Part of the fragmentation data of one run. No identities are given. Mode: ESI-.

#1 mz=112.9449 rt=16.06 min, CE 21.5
#Peak m/z  norm. int. %
68.9942  100.0

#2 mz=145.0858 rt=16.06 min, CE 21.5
#Peak m/z  norm. int. %
83.0488  3.9
99.9245  4.4
100.9322  57.5
101.0594  4.4
101.9324  6.5
115.9194  100.0
116.9195  11.4
116.9274  3.4
145.0863  3.0

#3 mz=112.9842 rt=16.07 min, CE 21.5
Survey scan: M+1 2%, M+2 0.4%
#Peak m/z  norm. int. %
68.9943  100.0
112.9842  9.1

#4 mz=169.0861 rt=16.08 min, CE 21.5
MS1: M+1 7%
#Peak m/z  norm. int. %
50.0477  4.0
55.0174  4.1
68.9874  16.1
68.9916  93.4
71.0487  8.1
76.9255  3.5
97.0645  11.1
125.0597  9.2
125.0959  100.0
169.0861  48.5

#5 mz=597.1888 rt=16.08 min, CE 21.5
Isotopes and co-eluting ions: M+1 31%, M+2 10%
#Peak m/z  norm. int. %
87.8880  2.8
100.9324  22.6
112.9842  13.3
115.9195  46.7
158.9745  100.0
213.7556  3.5

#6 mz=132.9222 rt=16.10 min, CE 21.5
#Peak m/z  norm. int. %
100.9322  8.3
115.9194  100.0
116.9194  4.2
132.9222  20.2

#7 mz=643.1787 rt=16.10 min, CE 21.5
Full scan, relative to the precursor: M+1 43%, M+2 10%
#Peak m/z  norm. int. %
70.9759  6.5
70.9803  8.4
97.0472  2.6
98.0953  2.1
100.8846  2.2
100.9321  21.2
110.0469  2.2
115.9193  46.6
158.9744  100.0
167.8680  2.3
253.0596  2.4
322.9697  2.6

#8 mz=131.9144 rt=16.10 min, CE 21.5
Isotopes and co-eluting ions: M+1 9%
#Peak m/z  norm. int. %
71.0396  3.2
99.9244  6.0
100.9321  5.6
115.9194  100.0

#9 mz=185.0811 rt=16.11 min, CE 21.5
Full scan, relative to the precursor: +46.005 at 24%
#Peak m/z  norm. int. %
66.9488  6.1
71.0096  26.6
97.0644  10.8
123.0805  12.0
125.0959  27.9
127.8888  6.1
140.8990  64.2
141.0912  78.0
141.9042  6.8
156.8938  100.0
185.0812  60.7

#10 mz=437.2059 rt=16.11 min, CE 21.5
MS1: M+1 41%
#Peak m/z  norm. int. %
68.9941  7.7
112.9842  100.0
226.1771  3.4
245.1167  3.4
289.8252  3.8
367.0613  3.4
432.9330  3.9

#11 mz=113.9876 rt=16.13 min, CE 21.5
#Peak m/z  norm. int. %
57.0328  2.3
59.0487  3.2
68.9942  100.0
69.9976  85.6
97.9298  16.4
113.9875  14.5

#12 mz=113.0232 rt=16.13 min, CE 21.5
#Peak m/z  norm. int. %
68.9942  100.0

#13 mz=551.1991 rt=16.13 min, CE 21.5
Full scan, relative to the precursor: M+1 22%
#Peak m/z  norm. int. %
63.6584  2.3
68.9943  11.9
69.4230  14.6
69.4273  23.5
76.4620  2.4
112.9842  100.0
441.6754  2.4

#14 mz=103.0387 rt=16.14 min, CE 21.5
#Peak m/z  norm. int. %
57.0331  100.0
59.0486  34.4
100.9244  15.1
103.0387  34.6

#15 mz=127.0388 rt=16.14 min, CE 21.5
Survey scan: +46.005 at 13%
#Peak m/z  norm. int. %
53.7784  35.9
67.8614  32.7
71.1852  77.4
71.1896  100.0
71.1930  70.8
83.0487  85.3
91.7978  43.8
112.5714  32.7
127.0390  93.8

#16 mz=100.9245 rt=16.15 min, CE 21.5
#Peak m/z  norm. int. %
99.9243  34.3
100.9028  0.5
100.9246  34.6
100.9322  100.0
100.9650  0.7

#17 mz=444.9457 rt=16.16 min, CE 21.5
#Peak m/z  norm. int. %
50.6438  14.0
51.9233  14.6
57.3987  12.5
70.6484  100.0
129.5314  15.0
168.7235  14.0
229.6961  20.4

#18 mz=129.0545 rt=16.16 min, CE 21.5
#Peak m/z  norm. int. %
74.9364  18.8
85.0280  100.0
99.9242  56.3
129.0546  29.9

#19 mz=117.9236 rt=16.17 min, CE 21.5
#Peak m/z  norm. int. %
99.9244  58.0
100.9244  8.8
101.9228  2.4
117.9272  100.0

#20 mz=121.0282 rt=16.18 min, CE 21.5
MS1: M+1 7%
#Peak m/z  norm. int. %
69.9631  2.3
88.9306  2.4
94.0284  5.4
121.0282  100.0

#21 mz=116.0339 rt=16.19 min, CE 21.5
#Peak m/z  norm. int. %
97.9301  3.8
99.9244  100.0
100.9247  3.9

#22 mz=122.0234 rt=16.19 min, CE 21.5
#Peak m/z  norm. int. %
69.9641  3.8
94.0283  29.0
122.0236  100.0

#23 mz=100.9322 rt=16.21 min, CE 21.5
#Peak m/z  norm. int. %
57.0331  0.9
78.0698  0.8
100.9322  100.0

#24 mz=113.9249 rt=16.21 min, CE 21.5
#Peak m/z  norm. int. %
59.0486  5.8
68.9943  100.0
69.9976  88.1
85.0741  2.3
97.9299  9.7
113.9249  76.0

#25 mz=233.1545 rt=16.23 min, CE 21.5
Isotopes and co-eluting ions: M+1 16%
#Peak m/z  norm. int. %
70.9299  5.0
74.0686  0.9
83.0487  1.9
159.0657  2.0
188.9423  1.0
233.1542  100.0

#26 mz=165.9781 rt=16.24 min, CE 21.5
#Peak m/z  norm. int. %
52.9888  1.2
84.0814  1.1
122.0593  1.2
150.0076  1.7
165.9780  100.0

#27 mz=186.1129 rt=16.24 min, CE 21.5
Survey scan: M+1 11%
#Peak m/z  norm. int. %
62.8917  2.1
125.0959  73.1
133.0908  2.5
142.0943  3.2
142.1228  2.9
144.9901  2.5
158.8922  5.7
186.1127  100.0

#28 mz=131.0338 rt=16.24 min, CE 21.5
#Peak m/z  norm. int. %
63.0411  12.9
85.0642  40.0
87.0437  100.0
99.9243  23.9
106.0718  13.1
113.9249  81.1
131.0339  72.0

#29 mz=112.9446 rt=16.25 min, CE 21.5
#Peak m/z  norm. int. %
68.9943  100.0

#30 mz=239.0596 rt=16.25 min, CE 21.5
#Peak m/z  norm. int. %
52.9972  3.6
79.0180  5.2
80.0369  3.8
88.9594  4.0
147.0950  4.4
154.0622  7.3
195.1385  37.6
223.0279  100.0

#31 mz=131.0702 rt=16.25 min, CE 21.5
#Peak m/z  norm. int. %
69.9370  13.7
85.0644  42.4
87.0439  100.0
99.9244  26.0
113.9181  14.9
113.9246  79.6
131.0701  85.2

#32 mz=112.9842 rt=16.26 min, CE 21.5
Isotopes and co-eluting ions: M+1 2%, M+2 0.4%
#Peak m/z  norm. int. %
68.9943  100.0
112.9842  9.6

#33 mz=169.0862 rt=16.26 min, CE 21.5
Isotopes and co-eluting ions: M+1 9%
#Peak m/z  norm. int. %
70.8855  23.6
71.0486  5.0
92.9514  3.6
97.0647  4.7
123.0800  4.0
125.0600  8.5
125.0959  100.0
126.0986  4.6
169.0860  46.0

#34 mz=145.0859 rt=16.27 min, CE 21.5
#Peak m/z  norm. int. %
68.9910  42.2
83.0488  14.6
99.0800  5.4
99.9243  4.7
100.9322  38.6
101.0593  12.5
101.9323  3.3
115.9194  100.0
116.9195  11.5
116.9269  3.0
145.0861  9.1

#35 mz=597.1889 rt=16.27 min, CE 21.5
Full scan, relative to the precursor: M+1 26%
#Peak m/z  norm. int. %
52.9888  4.3
84.9919  4.8
100.9321  20.1
112.9841  14.3
115.9193  44.5
128.1385  5.0
158.9743  100.0
431.6741  7.6
491.2324  5.7
550.5186  14.6

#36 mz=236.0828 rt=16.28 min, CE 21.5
#Peak m/z  norm. int. %
75.1076  10.9
91.9299  39.9
103.9187  23.6
114.0947  11.6
133.9778  12.8
146.9380  12.6
174.0089  29.4
176.0241  82.6
178.0403  100.0
178.1505  10.7
236.0820  31.7

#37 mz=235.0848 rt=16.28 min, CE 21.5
#Peak m/z  norm. int. %
52.0417  27.9
90.9320  60.2
95.1068  28.5
145.0155  83.0
146.9585  100.0
151.8951  26.1
176.0248  35.6
178.0398  31.2
209.1613  34.1

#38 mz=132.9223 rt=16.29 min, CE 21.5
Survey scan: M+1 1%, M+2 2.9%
#Peak m/z  norm. int. %
100.9322  6.2
115.9194  100.0
116.9193  4.0
132.9222  18.0

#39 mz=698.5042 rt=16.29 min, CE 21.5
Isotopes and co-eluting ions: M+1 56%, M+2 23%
#Peak m/z  norm. int. %
100.9321  17.9
102.0887  3.2
115.9193  39.0
138.9029  3.1
153.8231  3.1
158.9744  100.0
294.9225  3.5
302.1495  4.4
460.3446  3.4
525.3079  3.9

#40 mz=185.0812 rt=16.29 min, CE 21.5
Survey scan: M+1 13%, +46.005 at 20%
#Peak m/z  norm. int. %
123.0804  11.6
125.0957  26.2
140.8986  18.7
141.0909  100.0
156.8936  41.5
167.0700  8.8
185.0811  69.0

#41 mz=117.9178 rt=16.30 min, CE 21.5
#Peak m/z  norm. int. %
99.9243  100.0
100.9242  13.3
117.9179  28.7

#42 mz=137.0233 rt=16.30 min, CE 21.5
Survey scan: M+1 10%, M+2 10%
#Peak m/z  norm. int. %
93.0330  100.0
94.0282  15.8
108.0205  15.4
137.0237  98.0

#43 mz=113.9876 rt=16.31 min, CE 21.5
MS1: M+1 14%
#Peak m/z  norm. int. %
57.0329  2.0
59.0487  3.1
68.9943  100.0
69.9976  87.5
71.0654  2.0
94.9537  2.2
97.9299  5.9
105.8703  2.1
113.9876  17.9

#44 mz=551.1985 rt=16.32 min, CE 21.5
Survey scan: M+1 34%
#Peak m/z  norm. int. %
68.9942  10.1
112.9843  100.0
121.0700  2.4
313.7110  2.4
527.4047  2.6

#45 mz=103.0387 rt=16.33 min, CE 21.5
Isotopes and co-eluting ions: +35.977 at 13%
#Peak m/z  norm. int. %
57.0331  100.0
59.0485  21.5
100.9244  15.0
103.0388  42.7

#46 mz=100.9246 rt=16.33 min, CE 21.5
#Peak m/z  norm. int. %
90.1188  2.2
100.9246  100.0

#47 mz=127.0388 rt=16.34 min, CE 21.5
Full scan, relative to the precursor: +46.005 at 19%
#Peak m/z  norm. int. %
58.9402  30.1
69.9067  31.6
73.9044  26.0
83.0486  100.0
127.0385  75.9

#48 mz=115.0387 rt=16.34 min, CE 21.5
#Peak m/z  norm. int. %
57.8888  3.4
68.9942  60.4
97.9299  15.5
98.8821  4.2
99.9244  100.0

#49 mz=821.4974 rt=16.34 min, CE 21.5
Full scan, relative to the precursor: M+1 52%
#Peak m/z  norm. int. %
89.8604  2.2
102.9135  2.6
192.0414  2.2
273.1591  2.3
282.2530  4.4
283.2570  3.1
295.2628  4.9
296.2668  2.8
297.2693  2.9
545.4142  2.4
761.5787  24.8
771.5684  3.9
806.6220  2.4
821.4966  100.0

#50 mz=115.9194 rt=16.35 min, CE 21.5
#Peak m/z  norm. int. %
99.9243  11.1
115.9194  100.0

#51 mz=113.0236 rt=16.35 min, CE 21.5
#Peak m/z  norm. int. %
68.9943  100.0

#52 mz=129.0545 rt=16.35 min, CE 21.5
#Peak m/z  norm. int. %
70.8851  100.0
84.9832  19.5
85.0279  64.0
99.8972  17.3
99.9244  21.0
101.0229  19.3
107.9137  16.0
120.1379  16.7
129.0547  29.3

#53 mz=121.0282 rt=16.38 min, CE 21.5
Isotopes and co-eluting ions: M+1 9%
#Peak m/z  norm. int. %
50.9053  2.3
58.9233  2.7
94.0283  7.7
121.0282  100.0

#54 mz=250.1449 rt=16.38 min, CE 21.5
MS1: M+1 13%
#Peak m/z  norm. int. %
58.9247  2.8
103.9186  4.0
134.9860  3.6
204.9794  2.7
250.1448  100.0

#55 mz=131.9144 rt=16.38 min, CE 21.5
#Peak m/z  norm. int. %
99.9245  4.4
100.9321  5.2
115.9194  100.0

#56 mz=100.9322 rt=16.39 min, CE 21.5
#Peak m/z  norm. int. %
53.0586  0.8
77.9996  0.9
100.9322  100.0

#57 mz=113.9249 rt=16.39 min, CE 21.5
#Peak m/z  norm. int. %
59.0487  5.0
68.9943  100.0
69.9976  89.7
73.0268  2.1
80.0846  2.2
97.9301  12.4
113.9249  81.6

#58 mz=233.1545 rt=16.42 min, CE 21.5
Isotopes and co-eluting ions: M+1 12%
#Peak m/z  norm. int. %
51.8971  0.7
55.9987  0.7
70.9308  3.9
83.0485  1.4
97.0644  1.0
159.0648  2.2
177.9282  0.8
188.9420  1.6
200.9387  0.9
233.1542  100.0

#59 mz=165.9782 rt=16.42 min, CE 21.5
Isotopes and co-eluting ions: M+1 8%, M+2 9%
#Peak m/z  norm. int. %
112.9278  1.1
122.0597  1.8
150.1192  1.1
165.9781  100.0

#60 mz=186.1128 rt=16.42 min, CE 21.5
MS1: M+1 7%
#Peak m/z  norm. int. %
50.0531  2.3
74.0642  2.5
94.0299  2.5
125.0959  59.1
139.8879  2.1
142.0947  2.8
142.1220  2.2
142.8972  6.0
158.8920  9.6
169.0858  2.7
186.1127  100.0

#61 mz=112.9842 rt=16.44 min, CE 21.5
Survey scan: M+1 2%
#Peak m/z  norm. int. %
68.9943  100.0
112.9843  10.1

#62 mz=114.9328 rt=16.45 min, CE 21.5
#Peak m/z  norm. int. %
68.9942  40.0
71.0486  3.0
97.9300  12.6
99.9243  63.7
114.9328  100.0

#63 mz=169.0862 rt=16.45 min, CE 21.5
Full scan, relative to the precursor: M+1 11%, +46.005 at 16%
#Peak m/z  norm. int. %
65.0586  3.1
81.0706  3.5
97.0645  6.4
125.0593  5.1
125.0960  100.0
169.0863  49.5

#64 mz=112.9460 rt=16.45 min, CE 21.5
#Peak m/z  norm. int. %
68.9943  100.0

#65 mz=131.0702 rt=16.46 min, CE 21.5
#Peak m/z  norm. int. %
83.8668  10.9
85.0643  39.4
87.0437  91.7
89.0922  13.7
95.0608  11.8
99.9245  44.4
113.9251  100.0
131.0701  83.7

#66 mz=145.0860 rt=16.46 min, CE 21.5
#Peak m/z  norm. int. %
69.9993  2.9
70.0036  7.4
83.0487  7.8
99.0800  4.7
99.9244  5.9
100.9322  36.3
101.0593  6.7
101.9323  4.5
115.9194  100.0
116.9193  11.9
116.9272  4.6
145.0862  4.7

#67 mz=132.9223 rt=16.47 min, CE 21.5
#Peak m/z  norm. int. %
100.9321  5.4
115.9194  100.0
116.9194  5.0
132.9222  18.8

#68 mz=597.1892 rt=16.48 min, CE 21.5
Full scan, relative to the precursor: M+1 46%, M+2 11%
#Peak m/z  norm. int. %
50.9204  2.2
71.0418  8.0
71.0460  4.7
99.9248  2.2
100.9321  17.5
112.9842  12.8
115.9193  42.6
126.8638  2.2
158.9745  100.0
257.1522  2.4

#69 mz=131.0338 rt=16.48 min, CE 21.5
#Peak m/z  norm. int. %
54.0429  7.0
68.0894  7.6
85.0644  25.2
87.0436  68.2
99.9244  30.4
113.8465  8.3
113.9249  100.0
131.0338  28.8

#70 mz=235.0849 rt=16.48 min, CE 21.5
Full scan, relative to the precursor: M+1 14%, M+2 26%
#Peak m/z  norm. int. %
51.0051  25.7
90.9320  60.7
102.9319  29.5
103.9188  26.6
106.9273  40.2
128.9841  38.2
131.0884  21.6
145.0157  100.0
146.9587  23.3
173.0112  28.4
202.9383  39.5

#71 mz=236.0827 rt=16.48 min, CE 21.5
#Peak m/z  norm. int. %
58.9202  10.4
74.0498  10.1
91.9301  25.0
103.9187  28.4
152.0743  10.7
174.0087  26.2
176.0245  72.9
178.0403  100.0
204.9386  12.9
236.0832  29.2

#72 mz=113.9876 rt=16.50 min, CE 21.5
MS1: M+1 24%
#Peak m/z  norm. int. %
59.0487  3.0
68.9943  100.0
69.9976  78.8
71.0794  10.4
81.0666  2.1
97.9298  15.2
113.9876  17.0

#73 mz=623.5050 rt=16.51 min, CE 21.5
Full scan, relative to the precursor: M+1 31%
#Peak m/z  norm. int. %
53.9505  2.3
59.9486  1.9
205.1582  2.8
312.7594  2.5
451.3481  2.5
562.1309  2.4
610.1254  2.7
623.5053  100.0

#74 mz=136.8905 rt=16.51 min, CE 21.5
#Peak m/z  norm. int. %
93.0331  21.8
121.1122  2.6
131.1559  2.8
134.1744  3.0
136.8906  100.0

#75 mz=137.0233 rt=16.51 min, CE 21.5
#Peak m/z  norm. int. %
93.0332  96.2
93.0446  19.1
108.0201  20.1
137.0233  100.0

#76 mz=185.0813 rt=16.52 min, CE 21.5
#Peak m/z  norm. int. %
59.0691  6.0
123.0801  11.6
125.0958  28.1
127.8877  7.8
138.8899  11.4
139.8888  7.6
140.8986  73.9
141.0908  100.0
141.9042  7.5
156.8937  98.4
185.0813  67.2

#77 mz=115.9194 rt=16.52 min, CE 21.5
#Peak m/z  norm. int. %
99.9244  11.3
115.9194  100.0

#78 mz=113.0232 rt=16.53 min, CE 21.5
#Peak m/z  norm. int. %
68.9943  100.0

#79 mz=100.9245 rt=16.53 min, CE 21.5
#Peak m/z  norm. int. %
83.9292  2.1
100.9246  100.0

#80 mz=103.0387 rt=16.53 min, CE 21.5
#Peak m/z  norm. int. %
57.0331  100.0
59.0486  22.0
87.1207  8.0
100.9249  22.2
103.0384  42.6

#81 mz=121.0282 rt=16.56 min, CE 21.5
#Peak m/z  norm. int. %
61.3515  2.0
63.7300  2.1
67.7676  2.2
70.2354  7.2
70.2397  12.2
70.8604  2.5
94.0281  5.8
97.2657  2.4
115.6993  2.1
121.0282  100.0

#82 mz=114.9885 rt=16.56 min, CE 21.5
#Peak m/z  norm. int. %
68.9943  22.3
97.9299  14.9
99.9244  100.0
114.9883  2.6

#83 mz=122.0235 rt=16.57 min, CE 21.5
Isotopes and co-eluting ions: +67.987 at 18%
#Peak m/z  norm. int. %
70.0731  5.0
94.0282  34.7
122.0235  100.0

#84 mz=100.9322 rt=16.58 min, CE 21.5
#Peak m/z  norm. int. %
83.9294  0.5
100.9322  100.0

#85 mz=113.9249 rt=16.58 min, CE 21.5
#Peak m/z  norm. int. %
57.0330  1.5
59.0487  1.6
68.9943  55.6
69.9976  48.4
97.9299  10.8
113.9249  100.0

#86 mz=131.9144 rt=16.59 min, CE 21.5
#Peak m/z  norm. int. %
99.9243  6.4
100.9321  6.1
115.9194  100.0

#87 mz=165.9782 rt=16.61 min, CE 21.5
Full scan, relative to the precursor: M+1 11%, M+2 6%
#Peak m/z  norm. int. %
165.8365  4.0
165.9781  100.0
166.0132  1.4
166.0499  7.6

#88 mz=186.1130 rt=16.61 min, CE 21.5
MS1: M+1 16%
#Peak m/z  norm. int. %
75.0946  2.0
97.0648  2.4
125.0959  65.1
127.8882  4.1
131.0518  1.9
139.8882  4.0
141.9040  4.8
142.0939  3.0
142.8969  11.3
158.8922  16.1
186.1128  100.0

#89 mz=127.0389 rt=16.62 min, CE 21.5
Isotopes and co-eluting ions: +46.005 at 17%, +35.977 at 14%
#Peak m/z  norm. int. %
64.3666  12.4
69.5784  100.0
69.5827  76.3
83.0486  39.1
87.3376  12.5
97.2642  13.2
102.0297  14.8

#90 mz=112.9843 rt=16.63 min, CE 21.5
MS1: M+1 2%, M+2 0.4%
#Peak m/z  norm. int. %
68.9943  100.0
112.9843  9.3

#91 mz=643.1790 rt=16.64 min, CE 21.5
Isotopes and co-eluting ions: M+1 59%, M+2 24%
#Peak m/z  norm. int. %
70.8819  14.3
82.9673  2.0
100.9322  22.2
111.8535  2.1
115.9195  54.8
158.9745  100.0
180.0095  2.2
235.0599  2.2

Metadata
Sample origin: Solanum lycopersicum
Mass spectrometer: Thermo Q Exactive Plus Orbitrap
Study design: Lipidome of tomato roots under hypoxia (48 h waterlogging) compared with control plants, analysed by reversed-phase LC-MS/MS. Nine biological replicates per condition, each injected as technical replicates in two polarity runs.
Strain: Moneymaker
Extract: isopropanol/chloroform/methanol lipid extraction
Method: C30 reversed phase, negative mode
Material: roots
Treatment: hypoxia (48 h waterlogging)
Title: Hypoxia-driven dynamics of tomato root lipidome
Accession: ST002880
